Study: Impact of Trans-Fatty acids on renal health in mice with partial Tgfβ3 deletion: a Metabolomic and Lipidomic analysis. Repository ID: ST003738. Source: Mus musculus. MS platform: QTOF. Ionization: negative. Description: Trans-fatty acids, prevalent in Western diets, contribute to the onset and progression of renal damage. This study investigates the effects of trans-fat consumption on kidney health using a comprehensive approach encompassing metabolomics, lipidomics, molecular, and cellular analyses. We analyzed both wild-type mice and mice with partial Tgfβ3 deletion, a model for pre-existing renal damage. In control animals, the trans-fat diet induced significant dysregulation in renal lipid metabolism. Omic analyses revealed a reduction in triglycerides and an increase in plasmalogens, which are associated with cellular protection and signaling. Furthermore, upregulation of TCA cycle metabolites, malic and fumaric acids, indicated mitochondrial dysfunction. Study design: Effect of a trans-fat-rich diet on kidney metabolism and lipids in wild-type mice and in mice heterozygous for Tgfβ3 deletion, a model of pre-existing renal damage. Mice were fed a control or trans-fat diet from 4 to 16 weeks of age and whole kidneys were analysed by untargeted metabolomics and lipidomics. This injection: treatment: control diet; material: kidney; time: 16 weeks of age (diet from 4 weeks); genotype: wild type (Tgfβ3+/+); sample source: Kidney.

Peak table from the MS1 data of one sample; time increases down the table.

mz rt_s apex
221.024 1160 9.2e2
201.895 1162 1.1e3
1116.141 1163 1.9e3
448.976 1163 1.1e3
522.989 1163 9.7e2
598.007 1165 1.1e3
68.996 1165 1.0e3
1104.134 1166 1.2e3
1115.144 1167 1.8e3
299.935 1168 3.0e3
596.009 1168 1.6e3
1101.146 1168 1.5e3
385.981 1169 3.0e3
255.941 1169 1.0e3
670.029 1170 1.4e3
449.971 1170 1.3e3
363.928 1170 9.9e2
524.978 1170 9.4e2
452.922 1170 8.9e2
521.992 1171 1.7e3
1100.146 1171 1.7e3
256.935 1171 1.6e3
330.952 1171 1.4e3
1103.142 1171 1.3e3
1092.115 1171 9.7e2
447.975 1172 2.6e3
671.029 1172 1.1e3
1114.146 1174 1.9e3
180.917 1174 1.1e3
244.984 1175 1.1e3
794.431 1178 3.0e3
362.943 1178 1.1e3
682.056 1178 1.1e3
800.512 1179 1.1e3
790.482 1179 1.1e3
1126.168 1180 2.1e3
814.489 1180 1.9e3
86.954 1180 8.8e2
871.691 1181 9.5e2
218.871 1183 1.1e3
